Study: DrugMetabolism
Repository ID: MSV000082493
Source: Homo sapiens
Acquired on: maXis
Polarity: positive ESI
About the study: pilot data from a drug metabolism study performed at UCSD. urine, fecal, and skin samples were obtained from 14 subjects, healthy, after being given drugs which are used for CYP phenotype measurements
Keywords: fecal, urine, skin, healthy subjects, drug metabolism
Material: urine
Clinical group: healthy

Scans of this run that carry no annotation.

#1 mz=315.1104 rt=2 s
[[105.028,55]  [149.058,100]  [150.061,10]]

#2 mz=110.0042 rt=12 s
[[82.009,54]  [83.009,21]  [86.987,71]  [87.977,7]  [88.015,6]  [93.040,6]  [96.983,25]  [100.019,90]  [104.999,62]  [110.004,100]]

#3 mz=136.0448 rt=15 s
[[103.088,2]  [114.064,2]  [136.044,100]]

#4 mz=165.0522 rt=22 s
[[87.037,21]  [110.031,21]  [119.014,17]  [119.046,28]  [123.038,100]  [124.085,15]  [142.037,16]  [146.028,17]  [147.045,50]  [165.054,86]]

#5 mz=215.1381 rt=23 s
[[130.083,7]  [136.072,39]  [154.069,5]  [168.080,5]  [181.051,5]  [190.953,4]  [195.024,5]  [196.064,7]  [197.097,5]  [215.137,100]]

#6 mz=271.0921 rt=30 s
[[122.019,8]  [133.044,13]  [139.047,100]  [140.046,6]  [271.093,32]]

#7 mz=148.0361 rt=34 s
[[98.056,13]  [103.071,14]  [105.035,9]  [119.951,14]  [125.037,20]  [129.028,14]  [136.939,9]  [138.029,20]  [138.999,23]  [148.037,100]]

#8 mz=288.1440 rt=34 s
[[85.024,10]  [113.957,9]  [125.062,10]  [127.041,11]  [144.070,10]  [172.137,9]  [210.050,9]  [229.065,21]  [237.060,9]  [288.145,100]]

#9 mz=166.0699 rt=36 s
[[84.953,6]  [123.043,6]  [124.049,22]  [126.024,7]  [142.961,6]  [142.992,7]  [149.052,8]  [166.072,100]]

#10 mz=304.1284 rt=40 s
[[107.044,21]  [152.079,22]  [156.076,16]  [173.043,37]  [180.070,20]  [198.088,100]  [199.089,11]  [282.988,10]  [302.159,12]  [304.129,83]]

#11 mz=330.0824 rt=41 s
[[136.034,39]  [138.923,7]  [149.057,100]  [154.045,50]  [155.072,10]  [163.034,7]  [210.021,7]  [270.920,8]  [310.135,26]  [328.186,9]]

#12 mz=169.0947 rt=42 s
[[96.065,4]  [105.067,4]  [126.025,4]  [128.943,3]  [151.028,4]  [151.047,4]  [151.088,3]  [154.042,3]  [163.006,4]  [169.095,100]]

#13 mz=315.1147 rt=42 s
[[97.097,4]  [105.029,11]  [114.062,3]  [149.057,100]  [150.061,16]  [154.932,4]  [196.046,3]  [263.148,4]  [270.921,6]  [289.080,5]]

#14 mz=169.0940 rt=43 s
[[97.019,8]  [106.961,4]  [126.028,6]  [144.998,3]  [146.954,5]  [153.015,4]  [169.094,100]]

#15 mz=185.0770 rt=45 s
[[123.942,9]  [134.135,12]  [141.072,14]  [141.954,7]  [149.055,9]  [154.054,9]  [160.972,7]  [163.942,16]  [174.023,10]  [185.079,100]]

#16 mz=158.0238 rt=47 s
[[98.058,8]  [100.071,16]  [106.986,19]  [112.071,7]  [116.066,7]  [124.999,14]  [128.948,9]  [139.001,7]  [140.068,23]  [158.025,100]]

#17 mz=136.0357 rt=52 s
[[108.042,5]  [108.991,6]  [113.029,8]  [136.036,100]]

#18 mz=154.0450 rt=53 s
[[80.042,5]  [116.928,5]  [135.942,3]  [135.998,3]  [136.036,100]  [137.038,13]  [154.045,22]]

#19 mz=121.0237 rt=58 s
[[78.979,9]  [92.044,13]  [113.957,7]  [121.024,100]]

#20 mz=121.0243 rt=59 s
[[78.980,3]  [92.043,11]  [121.026,100]]

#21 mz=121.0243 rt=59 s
[[80.026,2]  [92.042,3]  [96.990,3]  [121.024,100]]

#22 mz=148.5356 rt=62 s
[[105.026,100]  [107.943,42]  [129.999,42]]

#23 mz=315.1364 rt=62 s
[[105.033,15]  [106.872,3]  [113.060,6]  [128.948,4]  [133.005,4]  [149.058,100]  [150.059,10]  [194.124,4]  [261.064,4]  [292.836,3]]

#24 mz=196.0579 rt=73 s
[[89.037,8]  [98.979,6]  [121.025,100]  [122.030,15]  [149.065,8]  [150.088,6]  [154.944,11]  [172.954,8]  [179.068,8]  [190.958,7]]

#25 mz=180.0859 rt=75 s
[[121.021,7]  [132.992,7]  [137.133,11]  [157.968,6]  [178.040,6]  [180.086,100]]

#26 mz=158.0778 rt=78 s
[[83.044,100]  [84.044,9]  [112.079,8]  [113.961,8]  [124.998,13]  [129.013,9]  [139.078,10]  [143.015,8]  [152.991,6]  [158.079,22]]

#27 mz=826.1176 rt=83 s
[[188.067,21]  [189.074,5]  [205.097,37]  [370.910,5]  [418.796,4]  [482.043,4]  [540.028,6]  [622.030,100]  [623.039,29]  [628.920,4]]

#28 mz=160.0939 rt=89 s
[[76.032,100]  [77.039,15]  [85.059,60]  [128.945,15]  [138.043,19]  [141.956,8]  [142.084,24]  [142.938,9]  [146.959,14]  [160.095,63]]

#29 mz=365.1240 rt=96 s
[[149.020,51]  [154.909,49]  [167.911,89]  [171.136,49]  [222.992,46]  [224.003,70]  [227.064,100]  [265.140,49]  [326.906,59]  [347.119,78]]

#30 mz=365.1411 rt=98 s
[[120.961,7]  [163.073,7]  [173.077,6]  [263.047,7]  [272.864,6]  [305.085,5]  [314.879,7]  [365.140,100]]
